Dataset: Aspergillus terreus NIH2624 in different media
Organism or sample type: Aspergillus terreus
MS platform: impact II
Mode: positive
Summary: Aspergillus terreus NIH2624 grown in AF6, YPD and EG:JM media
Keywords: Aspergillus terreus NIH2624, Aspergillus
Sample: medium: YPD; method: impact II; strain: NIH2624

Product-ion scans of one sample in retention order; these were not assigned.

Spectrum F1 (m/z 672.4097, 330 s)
over 50%: 133.080,177.107,213.119,229.151,263.138,283.172,669.325,670.313
10 to 50%: 215.135,221.134,239.146,287.146,327.200,331.174,371.223,375.202,415.253,668.322

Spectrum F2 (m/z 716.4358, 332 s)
over 50%: 133.080,177.107,253.151,327.199,714.338
10 to 50%: 213.119,221.134,239.146,243.120,283.172,287.147,331.173,371.227,375.200,384.249,406.231,415.253,713.339

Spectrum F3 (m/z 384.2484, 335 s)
over 50%: 140.065,227.172
10 to 50%: 128.101,140.138,154.154,182.091,209.103,222.119,228.098,228.175,236.125,241.188,255.110,279.183,323.174,369.181
up to 10%: 164.065,223.177

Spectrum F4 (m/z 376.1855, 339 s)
over 50%: 120.075,169.092,211.104
10 to 50%: 138.050,141.097,166.081,167.113,168.097,182.077,184.092,194.113,210.072,212.087,214.102,216.083,230.134,261.121,285.131

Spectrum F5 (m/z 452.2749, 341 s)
over 50%: 452.275
10 to 50%: 162.086,176.102,180.097,194.113,275.172,289.188,320.195,434.264
up to 10%: 188.065,208.092,237.083,293.147,339.190,353.205,406.269,450.224,450.258

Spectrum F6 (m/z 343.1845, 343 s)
over 50%: 182.076
10 to 50%: 140.065,154.081,164.065,166.045,166.081,183.079,198.107,265.094,293.090
up to 10%: 176.066,184.092,197.124,225.099,233.124,251.078,251.136,309.086

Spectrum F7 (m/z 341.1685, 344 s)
over 50%: 182.077
10 to 50%: 140.065,154.081,164.065,166.081,180.097,183.080,223.140
up to 10%: 126.049,150.086,166.045,176.066,184.092,194.113,251.137,265.095,297.143,309.086

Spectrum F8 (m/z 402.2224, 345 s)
over 50%: 197.124,243.131
10 to 50%: 153.097,154.154,155.113,167.113,169.129,194.113,199.104,201.119,211.140,213.119,244.133,255.204,257.147,318.179
up to 10%: 144.096,312.190

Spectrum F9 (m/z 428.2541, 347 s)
over 50%: 154.081,267.168
10 to 50%: 155.084,170.113,180.097,182.076,188.066,221.124,239.135,268.171,285.194,329.206,331.200,426.259
up to 10%: 154.118,283.200,295.163,425.206

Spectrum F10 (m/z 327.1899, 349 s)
over 50%: 168.097,182.113
10 to 50%: 126.049,166.081,183.116
up to 10%: 126.086,138.050,140.065,150.086,154.118,164.101,169.100,170.113,179.077,200.160,234.145,238.140,283.141

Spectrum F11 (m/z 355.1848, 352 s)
over 50%: 196.092
10 to 50%: 140.138,154.081,166.081,178.081,181.129,194.113,197.095,206.077
up to 10%: 127.033,150.087,153.133,162.086,168.096,214.176,224.087,240.119,295.105

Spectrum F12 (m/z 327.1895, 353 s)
over 50%: 152.066,179.077,182.113
10 to 50%: 124.034,152.102,166.082,168.097,170.113,180.097,184.091,188.138,194.113,206.078,236.076,238.155,265.093,293.091,299.138

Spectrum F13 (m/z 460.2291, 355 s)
over 50%: 301.137
10 to 50%: 140.065,225.120,237.120,251.136,253.115,255.131,257.110,271.126,283.126,297.142,302.140,315.153,350.206,396.212
up to 10%: 201.119,227.135,279.131

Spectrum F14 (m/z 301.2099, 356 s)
over 50%: 186.144,232.108
10 to 50%: 132.095,140.138,142.080,142.117,156.133,170.112,231.102,233.111,258.126,259.133
up to 10%: 138.049,158.054,171.073,184.107,198.088,237.156

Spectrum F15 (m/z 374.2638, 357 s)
over 50%: 159.108
10 to 50%: 182.077,188.160,213.073
up to 10%: 114.086,120.076,132.097,160.111,166.081,168.097,173.123,178.082,184.092,189.164,196.093,214.079,214.103,232.093

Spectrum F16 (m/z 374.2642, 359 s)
over 50%: 198.062,214.057,355.139
10 to 50%: 171.144,174.144,184.092,197.053,199.065,232.068,232.093,241.069,242.052,260.064,327.143,356.141
up to 10%: 168.097,215.060,309.133

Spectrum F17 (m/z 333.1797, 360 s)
over 50%: 140.101,186.108
10 to 50%: 120.075,134.054,148.107,168.096,172.071,172.091,172.128,174.122,176.101,177.098,188.102,191.113,203.077,220.130,259.083,265.093

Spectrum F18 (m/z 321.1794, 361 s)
over 50%: 120.076
10 to 50%: 160.045,162.086
up to 10%: 121.079,128.101,132.096,163.089,166.081,170.091,178.056,182.091,188.040,190.082,206.052,208.092,226.118

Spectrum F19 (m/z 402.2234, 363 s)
over 50%: 194.113,241.188
10 to 50%: 128.101,138.049,154.154,164.065,166.118,197.125,199.104,200.160,211.176,212.124,214.057,242.190,243.130,291.167,293.146,343.117

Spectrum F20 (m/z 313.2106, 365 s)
over 50%: 154.117
10 to 50%: 120.075,138.085,152.064,152.102,154.154,156.097,158.092,168.061,178.118,180.061,182.113,201.099,208.128,210.124,219.145,228.100,251.173

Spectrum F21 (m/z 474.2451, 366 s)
over 50%: 297.142,315.153
10 to 50%: 140.065,198.144,203.062,215.135,225.119,241.151,249.068,251.136,253.115,269.147,271.127,279.132,298.145,311.158,316.157,364.221

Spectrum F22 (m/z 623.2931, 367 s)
over 50%: 213.120,229.151,255.132,263.135,271.126,297.143,299.121,309.179,343.163,370.196,396.212,621.295
10 to 50%: 265.151,279.133,281.148,305.147,350.206,620.366

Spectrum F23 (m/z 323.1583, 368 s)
over 50%: 166.081
10 to 50%: 120.075,123.038,135.062,138.049,147.039,160.070,165.050,174.087,176.102,178.082,179.113,180.097,202.081,209.103,244.094,253.152,279.166

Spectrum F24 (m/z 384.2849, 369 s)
over 50%: 169.129,188.160
10 to 50%: 173.124,174.123,183.108,183.144,190.082,190.154,197.124,220.129,221.125,227.172,229.114,243.130,253.152,279.131,308.198,381.180

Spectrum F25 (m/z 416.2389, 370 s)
over 50%: 257.147
10 to 50%: 140.138,154.154,156.097,158.113,167.113,210.072,211.140,213.119,255.167,258.150,262.104,269.183,309.158
up to 10%: 170.112,183.145,253.152,283.142

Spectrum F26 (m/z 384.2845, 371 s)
over 50%: 169.129,188.160
10 to 50%: 197.124
up to 10%: 170.132,173.124,185.160,189.163,221.125,279.132,287.230

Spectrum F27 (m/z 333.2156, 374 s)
over 50%: 188.139,234.145
10 to 50%: 174.123,220.129,235.148
up to 10%: 120.076,132.075,140.137,146.091,175.126,189.142,221.133

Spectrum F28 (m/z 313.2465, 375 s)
over 50%: 154.154,200.160
10 to 50%: 201.163
up to 10%: 138.085,154.081,155.157

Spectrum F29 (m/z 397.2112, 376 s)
over 50%: 138.122,237.193,299.231
10 to 50%: 140.138,204.134,243.131,250.141,253.224,257.147,300.234
up to 10%: 139.126,154.154,197.124,200.160,211.140,238.196,251.144,283.199

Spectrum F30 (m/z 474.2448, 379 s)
over 50%: 297.142,315.153
10 to 50%: 140.065,225.120,251.136,253.115,269.147,271.126,279.132,298.145,316.156,364.221
up to 10%: 166.045,215.135,241.152,242.099,272.129,410.228

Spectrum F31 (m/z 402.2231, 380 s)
over 50%: 197.124,199.104,243.131
10 to 50%: 120.076,153.097,154.154,166.081,167.112,179.077,194.113,208.093,210.074,222.109,226.103,228.099,240.120,255.167,257.146

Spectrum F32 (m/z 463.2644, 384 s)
over 50%: 273.121,293.147,304.115
10 to 50%: 184.093,194.113,215.134,246.109,267.167,269.147,287.137,303.134,305.146,307.164,319.164,321.181,333.145,373.176,419.217

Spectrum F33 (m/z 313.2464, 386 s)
over 50%: 154.154,200.160
10 to 50%: 201.163
up to 10%: 144.096,155.157,156.133,171.072,212.139

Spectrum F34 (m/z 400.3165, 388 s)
over 50%: 234.145
10 to 50%: 154.154,174.144,180.097,188.139,199.176,235.149,241.151,244.152,257.147,299.231,300.234
up to 10%: 140.137,184.129,206.078,211.140,220.093,285.178

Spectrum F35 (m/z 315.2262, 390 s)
over 50%: 154.154,200.160
10 to 50%: 123.086,201.163,289.152
up to 10%: 133.059,146.091,154.117,155.157,156.133,170.112,170.148,172.110,192.097,198.122,212.196,290.156,312.194

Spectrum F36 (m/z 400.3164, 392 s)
over 50%: 185.160,188.160,243.131
10 to 50%: 189.163,197.124,220.093
up to 10%: 175.034,186.164,188.140,213.120,213.156,225.119,234.145,241.187,244.134,281.090,287.230,309.085

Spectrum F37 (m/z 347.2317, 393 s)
over 50%: 188.139,234.145
10 to 50%: 235.149
up to 10%: 120.075,132.076,154.117,154.153,186.107,189.142,194.937,203.114,204.932

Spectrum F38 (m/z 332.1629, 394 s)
over 50%: 176.102,232.108
10 to 50%: 154.155,158.092,166.896,175.095,177.099,181.165,186.087,188.067,188.139,191.114,214.084,218.115,233.111,295.117,332.163
up to 10%: 222.107

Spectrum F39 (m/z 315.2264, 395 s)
over 50%: 154.154,200.160
10 to 50%: 201.163
up to 10%: 138.086,144.096,155.157,156.133,172.128

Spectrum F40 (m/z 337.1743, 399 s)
over 50%: 178.081,180.097
10 to 50%: 134.091,136.070,150.086,166.896,176.102,179.085,179.113,180.120,182.090,182.113,206.078,221.122,267.168,307.198
up to 10%: 120.076,181.128

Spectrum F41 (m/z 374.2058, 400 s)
over 50%: 138.122,165.134,180.097,182.113,212.124,216.098,347.195
10 to 50%: 129.049,138.049,178.081,179.085,194.113,214.138,226.139,253.152,255.166,297.178,348.199

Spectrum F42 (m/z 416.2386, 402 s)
over 50%: 257.147
10 to 50%: 167.113,172.107,211.140,213.119,258.150
up to 10%: 158.113,174.122,183.145,194.112,212.143,215.135,226.139,254.136,260.127,271.178,313.117,319.199

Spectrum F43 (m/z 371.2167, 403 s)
over 50%: 178.081,194.113,226.140
10 to 50%: 126.122,138.050,150.086,165.134,180.097,182.114,206.077,211.057,212.124,216.098,225.192,235.104,267.168,309.181,337.175

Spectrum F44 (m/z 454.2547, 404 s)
over 50%: 196.092,257.146,323.158,337.175
10 to 50%: 167.113,180.097,195.109,201.097,211.141,224.087,255.166,258.151,263.137,266.099,295.165,309.087,309.158,324.163

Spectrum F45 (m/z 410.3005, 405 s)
over 50%: 138.122,154.154,251.209,313.247
10 to 50%: 252.212,314.250,410.301
up to 10%: 139.125,155.157,200.160,234.145,267.241,279.204,297.215,315.253

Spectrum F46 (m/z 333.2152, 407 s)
over 50%: 174.123,220.129
10 to 50%: 146.055,175.126
up to 10%: 120.077,140.139,164.868,176.102,178.081,178.120,192.134,200.067,221.131,235.139,248.103,261.102,270.239,308.203

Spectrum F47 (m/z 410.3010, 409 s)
over 50%: 138.122,154.154,220.093,251.209,313.246
10 to 50%: 166.082,174.087,221.096,236.161,252.212,314.249,410.301
up to 10%: 139.125,220.139,237.191,250.141,267.240,297.215

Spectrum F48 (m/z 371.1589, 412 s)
over 50%: 176.102,178.081
10 to 50%: 138.050,150.086,160.070,166.118,172.001,175.093,180.097,194.113,206.077,210.109,213.107,221.124,230.114,268.260,309.178,341.184

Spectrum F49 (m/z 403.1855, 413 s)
over 50%: 178.081,188.139,194.113,206.077
10 to 50%: 138.049,140.137,150.086,152.102,166.117,179.079,180.097,189.142,228.098,287.209,297.157,301.153,343.163,371.159

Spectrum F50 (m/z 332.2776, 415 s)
over 50%: 186.144
10 to 50%: 121.096,135.111,139.106,140.138,149.127,151.106,153.123,155.102,169.118,174.123,187.146,188.138,194.113,220.130,234.145,261.218,290.182

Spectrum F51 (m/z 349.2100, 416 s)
over 50%: 232.108,346.179
10 to 50%: 120.076,192.097,233.111,347.183
up to 10%: 194.112,204.098,204.135,205.128,208.130

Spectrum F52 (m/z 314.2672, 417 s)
over 50%: 138.122,165.134,283.199,284.202
10 to 50%: 124.107,139.125,151.118,154.060,154.154,166.136,200.160,285.205
up to 10%: 120.074,152.122,172.071,172.128,186.145,237.192

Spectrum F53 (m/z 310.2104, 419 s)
over 50%: 138.122,165.134,283.199
10 to 50%: 124.106,151.118,237.192,284.202
up to 10%: 125.109,139.125,140.138,152.121,154.060,166.138,186.144,200.159,246.109,281.183,285.206

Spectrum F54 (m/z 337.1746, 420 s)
over 50%: 166.118,186.144,192.134,248.103,250.120
10 to 50%: 138.049,140.138,178.118,180.133,182.113,191.080,193.094,194.114,196.130,219.099,236.101,307.200,321.121

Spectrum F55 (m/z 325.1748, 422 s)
over 50%: 124.034,180.097
10 to 50%: 138.049,166.081,166.118,279.131,280.135
up to 10%: 125.036,137.091,167.121,170.114,172.857,175.108,178.119,180.133,181.100,280.094,293.184

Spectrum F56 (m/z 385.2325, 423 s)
over 50%: 194.113,226.140
10 to 50%: 133.026,159.040,172.071,173.055,190.118,195.117,196.130,222.059,224.123,228.136,244.129,255.110,311.192
up to 10%: 138.049,230.115,249.122

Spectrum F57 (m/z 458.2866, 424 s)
over 50%: 256.060,298.141,299.194
10 to 50%: 158.112,166.081,188.102,213.120,216.098,245.123,253.189,253.223,255.167,268.150,275.136,284.126,299.140,308.292,337.174

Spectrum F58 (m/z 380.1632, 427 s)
over 50%: 232.109,380.164
10 to 50%: 120.076,192.099,194.113,233.113
up to 10%: 121.079,166.082,174.087,190.081,190.118,210.182,219.145,220.094,224.124,226.139,238.120,242.114

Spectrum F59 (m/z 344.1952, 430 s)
over 50%: 124.107,151.118,240.229,317.185
10 to 50%: 126.086,130.060,133.096,155.102,163.107,172.107,188.065,206.078,209.198,226.213,232.109,234.073,239.172,306.276

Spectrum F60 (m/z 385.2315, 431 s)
over 50%: 140.138,194.113,239.208
10 to 50%: 138.122,165.134,180.097,182.112,208.129,224.124,226.139,229.130,240.212,243.145,251.208,252.212,343.200,354.237
up to 10%: 240.156
